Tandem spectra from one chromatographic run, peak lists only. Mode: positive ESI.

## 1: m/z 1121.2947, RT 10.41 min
MZ: 307.263; 1121.290; 308.266; 263.236; 133.086; 245.226; 177.112; 1053.604; 680.433; 195.122; 309.275; 281.247; 166.090; 877.496
relative abundance: 100; 50; 20; 17; 12; 9; 8; 7; 6; 6; 5; 5; 4; 4

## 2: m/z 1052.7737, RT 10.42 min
MZ: 307.263; 308.266; 133.086; 263.236; 283.175; 177.112; 239.149; 245.225; 327.200; 89.061; 1052.772; 195.123; 309.274; 657.364
relative abundance: 100; 23; 21; 16; 12; 11; 10; 8; 7; 7; 6; 5; 4; 4

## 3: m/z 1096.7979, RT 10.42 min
MZ: 307.263; 308.267; 263.237; 133.086; 195.123; 239.149; 177.113; 245.226; 309.272; 89.061; 281.246; 833.475; 283.175; 1009.578
relative abundance: 100; 23; 16; 16; 11; 11; 8; 8; 6; 5; 4; 4; 3; 3

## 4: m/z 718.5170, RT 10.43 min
MZ: 307.264; 133.088; 308.266; 263.236; 177.110; 195.124; 239.151; 541.370; 245.225; 89.062; 537.332; 701.383; 309.277; 149.133
relative abundance: 100; 22; 22; 17; 13; 11; 10; 10; 9; 9; 8; 7; 7; 6

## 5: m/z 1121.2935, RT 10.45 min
MZ: 307.263; 1121.289; 308.266; 263.237; 133.086; 245.226; 1053.601; 177.112; 680.433; 195.122; 309.275; 680.935; 239.149; 264.239
relative abundance: 100; 49; 23; 16; 16; 9; 8; 8; 7; 6; 5; 5; 4; 4

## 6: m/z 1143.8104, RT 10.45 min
MZ: 307.263; 1143.804; 308.267; 263.237; 133.086; 1097.632; 702.445; 245.226; 177.113; 702.948; 1140.824; 309.274; 188.104; 166.090
relative abundance: 100; 47; 22; 18; 14; 11; 11; 9; 8; 7; 6; 5; 5; 5

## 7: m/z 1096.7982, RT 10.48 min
MZ: 307.263; 308.266; 263.236; 133.086; 195.123; 177.112; 239.150; 245.226; 89.061; 309.277; 281.247; 833.471; 283.175; 1009.571
relative abundance: 100; 20; 15; 15; 11; 9; 9; 7; 5; 5; 4; 4; 4; 4

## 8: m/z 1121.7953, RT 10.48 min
MZ: 307.263; 1121.792; 308.267; 263.237; 133.086; 1053.602; 680.434; 245.226; 177.113; 195.123; 309.276; 166.090; 1054.605; 281.247
relative abundance: 100; 40; 21; 17; 13; 8; 7; 7; 6; 6; 5; 5; 5; 4

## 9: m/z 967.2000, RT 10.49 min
MZ: 307.263; 967.198; 263.236; 308.266; 701.393; 245.227; 133.086; 745.421; 702.395; 177.112; 309.275; 264.241; 89.061; 165.091
relative abundance: 100; 66; 23; 21; 19; 14; 14; 10; 7; 7; 7; 6; 5; 4

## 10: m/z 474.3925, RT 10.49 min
MZ: 165.090; 167.070; 431.352; 166.096; 193.087; 207.099; 151.075; 432.356; 189.089; 177.091; 221.119; 205.121; 179.070; 235.133
relative abundance: 100; 28; 21; 10; 7; 7; 7; 7; 5; 5; 4; 4; 4; 3

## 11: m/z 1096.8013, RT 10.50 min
MZ: 307.263; 308.267; 133.087; 263.236; 195.124; 239.150; 177.113; 245.227; 309.274; 351.288; 89.061; 833.470; 283.174; 1009.579
relative abundance: 100; 22; 16; 15; 10; 10; 8; 8; 5; 5; 5; 4; 4; 4

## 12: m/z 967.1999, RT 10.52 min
MZ: 307.263; 967.198; 263.237; 308.267; 701.392; 245.227; 133.087; 745.419; 309.275; 177.112; 702.397; 264.240; 569.315; 746.423
relative abundance: 100; 65; 25; 21; 18; 12; 12; 10; 7; 6; 6; 6; 4; 4

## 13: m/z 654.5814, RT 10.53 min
MZ: 654.581; 454.368; 637.580; 638.584; 455.371; 228.270; 201.091; 371.281; 307.263; 444.361; 202.098; 636.574; 372.285; 188.072
relative abundance: 100; 72; 71; 32; 27; 22; 19; 16; 8; 8; 7; 6; 6; 6

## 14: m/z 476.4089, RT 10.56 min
MZ: 167.070; 431.353; 165.091; 432.357; 151.075; 207.100; 193.087; 165.055; 168.072; 179.070; 221.117; 217.123; 189.091; 177.091
relative abundance: 100; 73; 36; 21; 21; 17; 15; 12; 12; 11; 9; 8; 7; 7

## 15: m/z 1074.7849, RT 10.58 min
MZ: 307.263; 308.267; 133.086; 239.149; 263.237; 177.112; 245.227; 195.123; 283.175; 89.061; 745.419; 789.441; 309.275; 351.288
relative abundance: 100; 22; 20; 19; 17; 10; 10; 10; 9; 8; 7; 5; 4; 4

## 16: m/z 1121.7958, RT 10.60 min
MZ: 307.263; 1121.791; 308.266; 263.237; 133.086; 1053.601; 245.225; 177.113; 680.430; 281.247; 89.061; 166.091; 680.934; 309.274
relative abundance: 100; 44; 23; 16; 14; 9; 8; 7; 7; 5; 5; 5; 5; 5

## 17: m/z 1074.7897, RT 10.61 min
MZ: 307.263; 308.267; 133.086; 239.149; 263.237; 245.227; 177.113; 283.176; 195.123; 89.061; 745.419; 309.274; 789.444; 264.241
relative abundance: 100; 21; 18; 16; 15; 9; 8; 8; 7; 6; 5; 5; 4; 3

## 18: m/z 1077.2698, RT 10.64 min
MZ: 307.263; 1077.263; 308.266; 263.237; 133.086; 239.149; 195.123; 177.113; 283.175; 245.226; 745.417; 89.061; 789.447; 309.275
relative abundance: 100; 74; 21; 18; 18; 16; 11; 11; 7; 7; 7; 6; 5; 5

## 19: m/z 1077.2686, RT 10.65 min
MZ: 307.263; 1077.265; 308.266; 133.086; 263.238; 239.148; 195.123; 245.226; 177.112; 283.175; 89.061; 745.418; 309.272; 789.444
relative abundance: 100; 64; 23; 17; 16; 14; 9; 8; 8; 7; 7; 6; 6; 5

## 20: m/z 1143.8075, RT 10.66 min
MZ: 307.263; 1143.805; 308.267; 263.237; 133.086; 1097.632; 245.226; 702.445; 177.112; 702.946; 1098.635; 281.247; 1140.821; 166.090
relative abundance: 100; 52; 22; 16; 14; 11; 9; 9; 8; 7; 7; 6; 6; 5

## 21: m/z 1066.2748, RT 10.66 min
MZ: 307.263; 308.266; 239.148; 133.086; 263.238; 177.112; 195.123; 245.226; 283.174; 89.060; 309.273; 351.290; 264.240
relative abundance: 100; 21; 19; 18; 15; 9; 9; 8; 7; 6; 6; 3; 3

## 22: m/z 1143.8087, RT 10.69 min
MZ: 307.263; 1143.805; 308.266; 263.236; 133.086; 1097.628; 177.112; 702.445; 245.226; 1098.633; 702.947; 166.090; 1140.824; 309.276
relative abundance: 100; 55; 22; 17; 14; 11; 9; 9; 8; 6; 6; 6; 6; 6

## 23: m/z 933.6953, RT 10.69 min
MZ: 307.263; 502.425; 263.236; 308.267; 441.373; 133.086; 165.091; 930.792; 657.366; 503.430; 245.226; 701.393; 309.276; 931.792
relative abundance: 100; 31; 29; 22; 19; 16; 15; 15; 14; 12; 12; 11; 10; 9

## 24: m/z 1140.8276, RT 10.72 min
MZ: 307.263; 308.267; 263.237; 133.086; 1097.629; 245.226; 702.446; 177.112; 281.248; 702.947; 188.103; 1140.820; 1098.630; 166.090
relative abundance: 100; 21; 16; 15; 10; 9; 8; 8; 7; 6; 5; 5; 5; 5

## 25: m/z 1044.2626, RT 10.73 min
MZ: 307.263; 308.267; 133.086; 263.237; 283.175; 239.149; 177.112; 245.227; 89.060; 309.271; 195.123; 327.202; 264.241; 351.289
relative abundance: 100; 24; 22; 15; 15; 14; 10; 9; 6; 5; 4; 4; 3; 3

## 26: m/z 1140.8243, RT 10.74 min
MZ: 307.263; 308.267; 263.237; 133.086; 1097.631; 177.113; 702.444; 245.226; 281.248; 702.944; 1098.631; 89.060; 166.090; 309.274
relative abundance: 100; 22; 18; 17; 10; 9; 8; 7; 6; 6; 6; 5; 5; 5

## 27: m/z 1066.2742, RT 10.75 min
MZ: 307.263; 308.267; 239.149; 133.086; 263.237; 195.122; 177.111; 245.227; 283.176; 89.061; 309.276; 789.445; 745.422
relative abundance: 100; 23; 18; 17; 15; 13; 9; 8; 7; 6; 5; 5; 4

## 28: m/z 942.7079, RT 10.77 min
MZ: 307.263; 263.237; 308.267; 165.091; 133.087; 245.226; 657.368; 191.140; 309.276; 516.441; 701.394; 177.112; 264.240; 89.061
relative abundance: 100; 25; 23; 15; 15; 12; 12; 11; 9; 8; 8; 7; 6; 6

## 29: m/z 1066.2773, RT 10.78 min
MZ: 307.263; 308.267; 133.086; 239.149; 263.237; 195.123; 245.226; 177.111; 89.061; 283.175; 309.275; 789.448
relative abundance: 100; 22; 19; 17; 14; 12; 10; 9; 7; 6; 5; 4

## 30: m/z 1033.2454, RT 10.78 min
MZ: 307.263; 1033.238; 308.267; 133.087; 263.236; 283.175; 177.112; 239.149; 245.227; 89.060; 327.201; 309.273; 1030.763; 613.344
relative abundance: 100; 51; 24; 16; 15; 10; 9; 8; 8; 6; 5; 4; 4; 4

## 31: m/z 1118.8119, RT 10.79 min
MZ: 307.263; 308.267; 263.236; 133.086; 1053.602; 245.226; 680.432; 177.112; 281.248; 680.938; 309.274; 166.091; 89.060; 1054.602
relative abundance: 100; 22; 16; 15; 11; 8; 8; 8; 6; 5; 5; 5; 5; 5

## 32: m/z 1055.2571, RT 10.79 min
MZ: 307.263; 1055.251; 308.267; 133.086; 239.149; 263.238; 283.174; 177.112; 245.226; 195.123; 89.061; 701.394; 309.273; 1052.776
relative abundance: 100; 81; 27; 20; 16; 16; 11; 11; 9; 8; 7; 7; 5; 4

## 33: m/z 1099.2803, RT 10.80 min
MZ: 307.263; 1099.278; 308.267; 133.086; 263.236; 177.112; 195.122; 245.227; 1009.575; 658.422; 309.274; 281.248; 658.924; 1010.578
relative abundance: 100; 60; 22; 16; 14; 8; 8; 8; 7; 6; 5; 5; 5; 5

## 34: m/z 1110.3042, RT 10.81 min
MZ: 307.263; 308.266; 133.086; 263.237; 177.112; 245.227; 309.275; 281.247; 1053.606; 195.122; 89.061; 351.289; 221.138; 264.240
relative abundance: 100; 19; 14; 14; 10; 8; 5; 5; 5; 5; 4; 3; 3; 3

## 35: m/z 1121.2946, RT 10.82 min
MZ: 307.263; 1121.290; 308.266; 263.237; 1053.604; 133.086; 680.434; 245.226; 680.934; 177.112; 281.248; 1054.604; 166.090; 309.275
relative abundance: 100; 81; 23; 17; 14; 13; 9; 8; 8; 7; 6; 6; 5; 5

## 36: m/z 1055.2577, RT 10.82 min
MZ: 307.263; 1055.251; 308.268; 133.087; 239.149; 263.237; 283.175; 701.392; 177.111; 245.226; 195.122; 89.061; 309.275; 1052.771
relative abundance: 100; 83; 22; 21; 15; 15; 11; 8; 7; 7; 7; 7; 4; 4

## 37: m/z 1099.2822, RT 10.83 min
MZ: 307.263; 1099.277; 308.267; 263.237; 133.086; 1009.576; 245.226; 177.112; 195.123; 309.274; 658.421; 239.149; 1010.582; 281.247
relative abundance: 100; 64; 23; 15; 12; 9; 8; 8; 7; 6; 5; 5; 5; 4

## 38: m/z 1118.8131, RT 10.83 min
MZ: 307.263; 308.266; 263.237; 133.086; 1053.603; 680.433; 245.226; 177.113; 680.935; 281.248; 1054.607; 166.090; 309.275; 89.061
relative abundance: 100; 21; 18; 14; 12; 9; 8; 8; 7; 6; 6; 5; 4; 4

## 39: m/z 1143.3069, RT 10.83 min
MZ: 307.263; 1143.304; 308.267; 263.237; 133.086; 1097.631; 702.448; 245.226; 188.104; 177.112; 702.949; 281.247; 309.275; 1098.635
relative abundance: 100; 86; 22; 18; 14; 12; 9; 8; 7; 7; 7; 7; 7; 6

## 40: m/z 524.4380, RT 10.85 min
MZ: 191.139; 165.091; 166.095; 192.142; 522.596; 88.076; 148.095; 205.124
relative abundance: 100; 95; 13; 12; 5; 4; 4; 3

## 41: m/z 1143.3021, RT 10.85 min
MZ: 307.263; 1143.302; 308.266; 263.237; 133.086; 1097.632; 702.445; 245.226; 702.949; 177.112; 188.103; 281.248; 1098.628; 309.275
relative abundance: 100; 88; 23; 17; 12; 12; 11; 8; 8; 7; 6; 6; 6; 6

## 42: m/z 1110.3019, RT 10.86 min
MZ: 307.263; 308.267; 263.237; 133.086; 245.226; 177.112; 1053.602; 309.273; 281.248; 351.290; 89.061; 195.123
relative abundance: 100; 19; 15; 14; 8; 7; 7; 6; 5; 5; 4; 4

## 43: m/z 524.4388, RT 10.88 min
MZ: 165.091; 191.140; 192.143; 166.094; 522.598; 88.076; 205.122; 148.096
relative abundance: 100; 88; 12; 12; 6; 5; 4; 3

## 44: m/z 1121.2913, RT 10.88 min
MZ: 307.263; 1121.291; 308.267; 263.237; 1053.603; 133.087; 680.432; 680.936; 245.226; 177.112; 1054.608; 281.247; 188.104; 309.274
relative abundance: 100; 95; 21; 19; 15; 13; 10; 9; 8; 7; 6; 6; 6; 6

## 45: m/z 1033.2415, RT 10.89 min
MZ: 307.263; 1033.238; 133.086; 308.267; 263.237; 283.175; 177.112; 239.148; 245.226; 657.369; 327.201; 89.061; 195.123; 309.273
relative abundance: 100; 64; 20; 19; 15; 13; 9; 9; 8; 6; 6; 6; 5; 5

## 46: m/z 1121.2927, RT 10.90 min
MZ: 1121.290; 307.263; 308.267; 263.237; 1053.602; 680.434; 133.086; 245.226; 680.935; 1054.608; 166.090; 281.247; 177.112; 188.103
relative abundance: 100; 100; 21; 17; 16; 12; 12; 9; 8; 8; 7; 6; 6; 6

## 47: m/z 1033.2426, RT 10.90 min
MZ: 307.263; 1033.238; 308.268; 263.236; 133.087; 177.112; 283.175; 239.149; 245.226; 195.123; 327.201; 1030.759; 89.060; 309.271
relative abundance: 100; 73; 23; 17; 17; 13; 12; 10; 9; 7; 6; 5; 5; 4

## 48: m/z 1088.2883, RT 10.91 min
MZ: 307.263; 308.267; 133.086; 263.237; 195.123; 245.226; 177.112; 1009.575; 309.275; 281.247; 89.062; 239.150; 351.289; 264.242
relative abundance: 100; 24; 16; 16; 10; 9; 7; 6; 5; 5; 5; 5; 4; 4

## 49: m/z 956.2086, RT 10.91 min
MZ: 307.263; 263.236; 308.267; 245.227; 701.394; 165.091; 133.088; 177.112; 309.278; 745.421; 191.138; 702.394; 89.061; 264.241
relative abundance: 100; 23; 22; 14; 13; 12; 12; 8; 7; 7; 7; 5; 5; 4

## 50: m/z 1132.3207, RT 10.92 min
MZ: 307.263; 308.266; 133.087; 263.237; 177.112; 245.226; 309.275; 89.061; 351.289; 1129.281; 239.148; 281.248; 289.253; 1097.626
relative abundance: 100; 24; 16; 14; 7; 7; 6; 6; 5; 4; 4; 4; 4; 4

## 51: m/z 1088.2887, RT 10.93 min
MZ: 307.263; 308.266; 263.237; 133.086; 177.111; 245.226; 195.123; 309.275; 1009.577; 281.247; 89.061; 351.291; 239.149
relative abundance: 100; 22; 15; 13; 9; 8; 7; 5; 4; 4; 4; 3; 3

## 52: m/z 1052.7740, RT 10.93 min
MZ: 307.263; 308.266; 133.086; 239.149; 263.237; 245.227; 195.123; 177.113; 283.174; 89.061; 701.397; 309.273; 745.422; 281.247
relative abundance: 100; 21; 20; 17; 13; 9; 9; 9; 8; 6; 6; 5; 4; 3

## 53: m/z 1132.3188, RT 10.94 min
MZ: 307.263; 308.266; 133.087; 263.237; 177.113; 245.226; 309.275; 1129.779; 239.149; 89.061; 1128.783; 1129.280; 1097.626; 281.249
relative abundance: 100; 22; 16; 13; 10; 7; 6; 5; 5; 4; 4; 4; 4; 4

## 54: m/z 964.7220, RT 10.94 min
MZ: 307.263; 263.237; 308.266; 701.394; 133.086; 245.226; 745.419; 309.276; 177.114; 165.091; 702.395; 89.061; 264.240; 613.346
relative abundance: 100; 23; 19; 15; 13; 13; 8; 7; 7; 6; 5; 4; 4; 4

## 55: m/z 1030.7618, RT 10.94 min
MZ: 307.263; 308.267; 133.086; 263.237; 283.175; 177.112; 239.148; 245.226; 89.061; 309.275; 327.201; 1030.762; 657.370; 195.122
relative abundance: 100; 25; 23; 15; 12; 12; 10; 8; 7; 6; 6; 6; 5; 5

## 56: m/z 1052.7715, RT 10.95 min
MZ: 307.263; 308.267; 239.149; 133.086; 263.237; 195.123; 177.112; 283.174; 245.227; 89.061; 701.392; 309.274; 745.420; 264.240
relative abundance: 100; 22; 18; 18; 14; 10; 9; 9; 9; 6; 6; 6; 4; 3

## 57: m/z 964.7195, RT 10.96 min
MZ: 307.263; 308.266; 263.236; 701.392; 245.226; 133.086; 309.274; 745.420; 165.090; 702.394; 264.240; 504.326; 613.340; 177.111
relative abundance: 100; 23; 21; 12; 11; 11; 9; 7; 7; 6; 5; 5; 4; 4

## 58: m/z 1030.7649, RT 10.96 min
MZ: 307.263; 133.086; 308.268; 263.236; 283.174; 239.149; 177.113; 245.225; 327.202; 89.062; 195.123; 613.339; 309.275; 1030.761
relative abundance: 100; 22; 22; 14; 11; 10; 10; 7; 7; 5; 5; 5; 4; 4

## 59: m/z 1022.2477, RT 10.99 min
MZ: 307.263; 308.267; 263.238; 133.086; 283.176; 239.150; 177.113; 245.226; 327.201; 89.061; 195.123; 309.278; 657.369; 221.139
relative abundance: 100; 20; 17; 13; 13; 9; 9; 8; 5; 5; 5; 4; 4; 3

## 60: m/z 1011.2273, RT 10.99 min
MZ: 307.263; 1011.227; 308.266; 133.086; 263.237; 283.176; 177.113; 245.226; 239.151; 309.275; 89.061; 327.202; 195.119; 351.292
relative abundance: 100; 48; 21; 18; 12; 7; 7; 7; 6; 6; 5; 5; 4; 3

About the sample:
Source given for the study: food metagenome
Acquired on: maXis
Study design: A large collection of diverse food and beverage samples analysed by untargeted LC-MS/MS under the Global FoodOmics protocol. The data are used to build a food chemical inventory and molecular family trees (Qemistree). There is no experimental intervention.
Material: Yerba Mate Traditional
Method: dilution 1x
Project: GFOP - subsets - Qemistree
Accession: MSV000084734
